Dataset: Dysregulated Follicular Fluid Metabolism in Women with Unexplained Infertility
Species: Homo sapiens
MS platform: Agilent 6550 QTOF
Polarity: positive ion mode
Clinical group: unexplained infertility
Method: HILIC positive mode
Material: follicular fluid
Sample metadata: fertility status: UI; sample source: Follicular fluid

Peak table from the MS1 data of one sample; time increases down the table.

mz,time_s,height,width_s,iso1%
356.1651,1293,1.3e3,97,-
318.2968,1293,1.3e3,97,-
255.0999,1298,6.8e3,217,-
308.9905,1298,1.4e3,73,-
259.1105,1298,1.3e3,60,-
459.2450,1298,1.1e3,29,-
356.2827,1298,1.0e3,45,-
120.0806,1303,1.3e3,50,-
400.3858,1303,1.2e3,69,-
191.1519,1307,1.8e3,73,-
430.1881,1307,1.6e3,87,-
582.5710,1307,1.6e3,107,-
268.2613,1307,1.4e3,97,-
105.0685,1307,1.1e3,46,-
191.1277,1307,1.0e3,50,-
128.0690,1307,9.5e2,27,-
615.5744,1312,1.1e3,27,-
453.2313,1317,1.4e3,61,-
326.8968,1321,7.6e3,21,-
309.0313,1321,6.4e3,21,-
589.2190,1321,5.1e3,21,-
138.0903,1321,1.2e3,32,-
759.1705,1325,3.3e3,27,-
418.1687,1325,1.5e3,50,-
501.3731,1325,1.2e3,31,-
881.2364,1329,2.2e3,46,-
473.3408,1329,2.0e3,203,-
224.1236,1329,2.0e3,32,-
639.6180,1329,1.2e3,24,-
585.4722,1329,1.1e3,69,-
311.1242,1334,6.3e3,24,-
339.3697,1334,4.8e3,46,-
429.3147,1334,3.3e3,221,-
859.2549,1334,2.0e3,54,-
512.4998,1339,1.2e3,37,-
815.6341,1339,1.1e3,33,-
445.0915,1344,2.7e3,29,-
403.1065,1344,1.7e3,19,-
244.1092,1344,1.5e3,29,-
373.1183,1349,7.3e3,29,-
387.1334,1349,6.6e3,33,-
569.2143,1349,3.9e3,29,-
429.1176,1349,3.6e3,37,-
583.2296,1349,3.4e3,29,-
385.1754,1349,3.2e3,37,-
389.0914,1349,1.8e3,19,-
431.1145,1349,1.5e3,23,-
487.0751,1349,1.4e3,19,-
425.3647,1349,1.2e3,50,-
415.1018,1353,3.7e3,28,-
359.1034,1353,2.8e3,23,-
431.0761,1353,2.4e3,29,-
555.1983,1353,1.7e3,23,-
645.4928,1353,1.1e3,46,-
343.1284,1359,7.1e3,32,-
473.0606,1359,1.8e3,19,-
